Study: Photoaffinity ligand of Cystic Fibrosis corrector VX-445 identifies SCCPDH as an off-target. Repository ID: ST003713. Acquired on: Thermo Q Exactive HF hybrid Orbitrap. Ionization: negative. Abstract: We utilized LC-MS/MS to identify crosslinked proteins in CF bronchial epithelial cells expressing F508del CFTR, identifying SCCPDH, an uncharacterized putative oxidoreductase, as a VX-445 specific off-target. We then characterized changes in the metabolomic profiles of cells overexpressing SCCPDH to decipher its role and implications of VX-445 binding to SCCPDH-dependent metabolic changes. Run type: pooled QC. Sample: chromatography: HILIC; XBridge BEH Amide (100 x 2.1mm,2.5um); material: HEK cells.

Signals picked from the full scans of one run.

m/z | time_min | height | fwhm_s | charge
208.984 | 5.05 | 1.7e4 | 35 | -
218.067 | 5.05 | 6.8e4 | 4 | -
253.982 | 5.08 | 1.8e4 | 7 | -
88.040 | 5.08 | 5.8e4 | 5 | -
130.050 | 5.08 | 1.2e5 | 5 | -
114.019 | 5.08 | 2.5e4 | 5 | -
112.040 | 5.08 | 1.7e4 | 5 | -
243.062 | 5.08 | 3.1e4 | 6 | -
331.998 | 5.08 | 2.9e4 | 7 | -
231.999 | 5.08 | 1.8e4 | 5 | -
264.010 | 5.09 | 8.5e4 | 6 | -
371.071 | 5.09 | 5.3e4 | 4 | 1
273.966 | 5.09 | 3.8e4 | 5 | -
393.053 | 5.09 | 3.6e4 | 4 | -
259.018 | 5.09 | 2.9e4 | 5 | -
415.035 | 5.09 | 2.4e4 | 4 | -
341.953 | 5.09 | 1.7e4 | 6 | -
156.030 | 5.09 | 1.7e4 | 4 | -
242.028 | 5.10 | 4.8e4 | 6 | -
170.833 | 5.10 | 1.8e4 | 13 | -
162.838 | 5.12 | 7.3e4 | 13 | -
164.836 | 5.12 | 2.5e4 | 12 | -
160.841 | 5.12 | 7.5e4 | 13 | -
328.904 | 5.14 | 1.8e4 | 11 | -
326.903 | 5.15 | 1.7e4 | 12 | -
187.037 | 5.16 | 3.7e4 | 5 | -
192.928 | 5.16 | 4.1e4 | 28 | -
151.061 | 5.16 | 3.8e4 | 5 | -
197.066 | 5.17 | 3.8e4 | 4 | -
240.049 | 5.20 | 1.9e4 | 5 | -
129.038 | 5.20 | 5.5e4 | 5 | -
279.060 | 5.20 | 4.6e4 | 3 | -
185.993 | 5.20 | 3.8e4 | 5 | -
227.960 | 5.20 | 2.1e4 | 5 | -
196.022 | 5.21 | 1.3e5 | 5 | -
213.013 | 5.21 | 6.0e4 | 5 | -
91.030 | 5.25 | 2.0e4 | 45 | -
316.948 | 5.29 | 2.3e4 | 8 | -
198.074 | 5.30 | 4.2e4 | 4 | -
151.061 | 5.30 | 3.6e4 | 4 | -
